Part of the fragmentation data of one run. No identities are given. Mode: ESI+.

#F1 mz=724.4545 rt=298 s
Peak m/z, Int.
121.070, 133
149.060, 999
158.962, 138
165.092, 125
193.085, 163
233.192, 191
259.093, 125
275.093, 158
285.241, 130
365.300, 152
374.304, 670
380.229, 158
380.924, 125
385.178, 764
399.198, 205
429.716, 144
430.917, 263
482.652, 144
506.397, 133
576.776, 141
652.652, 133
657.118, 166
671.778, 147
705.492, 155
708.444, 127
720.581, 138
722.469, 299
724.458, 612

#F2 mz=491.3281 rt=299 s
Peak m/z, Int.
80.025, 29
137.055, 25
142.062, 28
149.094, 26
161.060, 30
181.140, 30
186.102, 26
203.050, 25
209.135, 24
210.112, 27
270.141, 28
286.817, 28
288.923, 23
293.113, 29
350.222, 26
364.038, 32
365.149, 41
367.326, 27
380.210, 28
419.799, 23
420.199, 27
427.676, 24
429.089, 24
443.221, 35
488.368, 23
489.313, 37
489.367, 41
491.334, 999

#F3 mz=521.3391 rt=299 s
Peak m/z, Int.
101.040, 68
136.048, 67
143.088, 77
173.126, 79
206.124, 74
234.090, 80
246.100, 77
269.128, 86
298.981, 70
323.134, 76
377.070, 68
381.192, 67
382.740, 95
385.176, 104
386.188, 120
453.171, 104
454.170, 113
456.172, 116
456.709, 73
457.190, 70
474.183, 83
475.185, 71
476.177, 86
497.193, 85
510.750, 70
517.179, 74
519.334, 110
521.343, 999

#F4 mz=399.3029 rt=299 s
Peak m/z, Int.
115.084, 125
116.067, 76
127.148, 52
133.086, 76
143.081, 75
163.108, 53
171.011, 63
185.050, 60
210.120, 62
223.064, 62
225.167, 55
255.216, 82
263.119, 59
267.066, 75
302.103, 55
310.308, 102
326.175, 60
350.684, 79
364.349, 65
365.083, 79
376.900, 60
381.251, 59
381.341, 164
381.709, 55
382.337, 68
389.226, 72
397.348, 68
399.306, 999

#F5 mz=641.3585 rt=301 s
Peak m/z, Int.
127.851, 14
172.046, 13
187.039, 15
216.081, 13
217.121, 14
227.964, 14
248.069, 15
269.187, 15
303.107, 12
308.896, 13
315.174, 12
320.122, 12
328.879, 13
337.173, 16
374.296, 13
402.293, 12
408.287, 13
422.342, 12
435.203, 12
449.449, 13
507.328, 14
519.312, 12
524.358, 12
527.511, 12
562.446, 13
581.444, 15
639.403, 21
641.368, 999

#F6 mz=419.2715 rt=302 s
Peak m/z, Int.
121.100, 459
125.134, 563
129.855, 505
139.035, 436
144.185, 620
152.080, 528
256.859, 494
257.223, 528
278.048, 425
300.911, 586
308.903, 425
333.177, 436
350.903, 620
351.243, 459
361.226, 425
362.157, 436
379.159, 471
379.690, 861
381.235, 494
387.375, 471
390.180, 620
400.340, 471
403.180, 448
416.279, 976
416.783, 608
417.251, 999
417.421, 425
417.713, 517

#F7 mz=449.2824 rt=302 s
Peak m/z, Int.
127.038, 66
128.036, 79
131.080, 66
142.060, 77
156.075, 61
157.056, 85
171.061, 87
174.060, 75
226.956, 65
235.165, 82
292.125, 65
326.318, 61
347.078, 68
361.173, 74
361.351, 77
369.170, 87
369.294, 97
370.295, 61
370.322, 62
371.149, 94
373.265, 65
381.324, 61
388.735, 64
401.170, 64
406.235, 64
439.744, 65
447.308, 391
449.286, 999

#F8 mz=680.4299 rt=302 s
Peak m/z, Int.
106.074, 401
149.059, 999
183.101, 374
205.088, 392
215.146, 455
256.040, 464
261.109, 410
263.126, 419
329.179, 383
349.310, 446
351.243, 374
372.175, 401
374.302, 464
379.333, 464
388.174, 374
413.201, 383
421.357, 419
457.713, 419
469.293, 392
483.754, 419
497.331, 508
509.217, 401
609.414, 410
644.139, 455
677.411, 687
677.424, 598
678.365, 401
678.418, 803

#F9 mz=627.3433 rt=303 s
Peak m/z, Int.
144.076, 64
151.076, 66
193.100, 64
271.153, 63
297.194, 73
313.283, 83
340.353, 77
343.219, 70
357.153, 58
359.175, 61
368.242, 63
371.153, 64
377.177, 60
391.337, 61
392.275, 58
414.223, 63
478.394, 73
505.318, 68
507.248, 61
530.413, 78
538.779, 61
553.316, 67
583.284, 70
613.489, 71
621.428, 77
624.189, 60
625.388, 135
627.350, 999

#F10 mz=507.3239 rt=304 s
Peak m/z, Int.
128.947, 37
135.111, 43
147.828, 36
156.077, 37
171.069, 42
179.158, 52
220.139, 40
230.114, 37
280.999, 40
304.873, 36
311.029, 44
336.329, 41
338.164, 44
346.271, 40
378.301, 42
407.732, 42
449.782, 38
461.219, 37
505.348, 907
507.328, 999

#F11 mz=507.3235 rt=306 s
Peak m/z, Int.
142.057, 46
158.964, 44
171.065, 46
183.106, 43
188.061, 54
194.157, 62
217.071, 43
243.126, 63
264.904, 56
270.323, 53
284.113, 64
288.922, 43
327.325, 41
337.159, 60
341.234, 63
371.165, 62
379.169, 84
382.195, 46
397.213, 45
400.057, 51
421.219, 65
458.164, 51
465.147, 43
479.570, 43
504.812, 54
505.350, 764
505.523, 44
507.328, 999

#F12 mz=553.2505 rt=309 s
Peak m/z, Int.
135.024, 67
157.105, 62
166.093, 85
172.120, 73
216.077, 65
226.959, 74
232.123, 74
238.064, 66
253.949, 74
264.062, 67
285.167, 63
288.920, 69
324.157, 62
438.180, 66
476.285, 71
481.341, 62
489.195, 63
508.324, 66
511.847, 88
514.719, 80
519.393, 63
523.274, 70
524.239, 70
526.972, 67
549.367, 98
550.378, 326
551.354, 247
553.254, 999

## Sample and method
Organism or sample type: Cyanobacteria
MS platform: maXis
Preparation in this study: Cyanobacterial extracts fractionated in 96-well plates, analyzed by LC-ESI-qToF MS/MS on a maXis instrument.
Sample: method: LC-ESI-qToF MS/MS, maXis
Study: Cyanobacteria
MassIVE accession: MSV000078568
